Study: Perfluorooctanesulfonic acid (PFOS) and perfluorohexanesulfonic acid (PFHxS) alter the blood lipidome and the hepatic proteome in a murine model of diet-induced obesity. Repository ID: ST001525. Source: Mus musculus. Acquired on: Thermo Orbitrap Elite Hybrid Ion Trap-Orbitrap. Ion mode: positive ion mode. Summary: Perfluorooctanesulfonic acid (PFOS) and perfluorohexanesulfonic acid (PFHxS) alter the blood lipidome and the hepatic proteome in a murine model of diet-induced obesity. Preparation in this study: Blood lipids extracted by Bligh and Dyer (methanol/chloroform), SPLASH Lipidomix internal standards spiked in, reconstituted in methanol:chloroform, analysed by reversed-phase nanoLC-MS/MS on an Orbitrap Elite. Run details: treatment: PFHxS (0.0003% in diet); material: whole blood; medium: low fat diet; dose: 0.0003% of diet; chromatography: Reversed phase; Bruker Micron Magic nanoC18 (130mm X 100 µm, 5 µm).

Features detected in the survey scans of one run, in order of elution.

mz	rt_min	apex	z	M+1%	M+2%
787.841	21.25	1.1e3	-	-	-
432.885	21.29	2.7e3	-	-	-
452.870	21.29	7.6e2	-	-	-
430.888	21.32	3.8e3	-	-	-
428.891	21.32	2.2e3	-	-	-
434.882	21.32	1.8e3	-	-	-
872.818	21.32	7.0e2	-	-	-
560.872	21.38	1.4e3	-	-	-
923.816	21.38	6.1e2	-	-	-
781.824	21.42	1.0e3	-	-	-
509.874	21.42	7.7e2	-	-	-
507.084	21.44	9.1e2	-	-	-
379.916	21.44	6.1e2	-	-	-
566.889	21.47	1.1e3	-	-	-
702.863	21.47	8.2e2	-	-	-
696.846	21.49	1.4e3	-	-	-
838.838	21.49	7.6e2	-	-	-
534.312	21.52	1.1e3	-	-	-
832.821	21.52	8.0e2	-	-	-
525.288	21.52	6.3e2	-	-	-
428.891	21.55	1.7e3	-	-	-
651.866	21.55	9.0e2	-	-	-
371.316	21.55	8.5e2	-	-	-
560.328	21.60	2.1e3	1	21	-
521.118	21.60	6.6e2	-	-	-
687.200	21.60	6.0e2	-	-	-
543.301	21.65	1.9e3	1	33	-
453.344	21.67	1.1e3	-	-	-
533.191	21.67	6.6e2	-	-	-
737.417	21.67	6.1e2	-	-	-
754.443	21.67	6.0e2	-	-	-
596.132	21.70	7.3e2	-	-	-
465.143	21.70	6.9e2	-	-	-
550.217	21.70	6.3e2	-	-	-
569.314	21.76	9.2e3	1	31	-
449.114	21.76	1.2e3	-	-	-
654.125	21.76	6.4e2	-	-	-
617.137	21.76	6.2e2	-	-	-
531.892	21.82	6.2e2	-	-	-
689.158	21.84	6.6e2	-	-	-
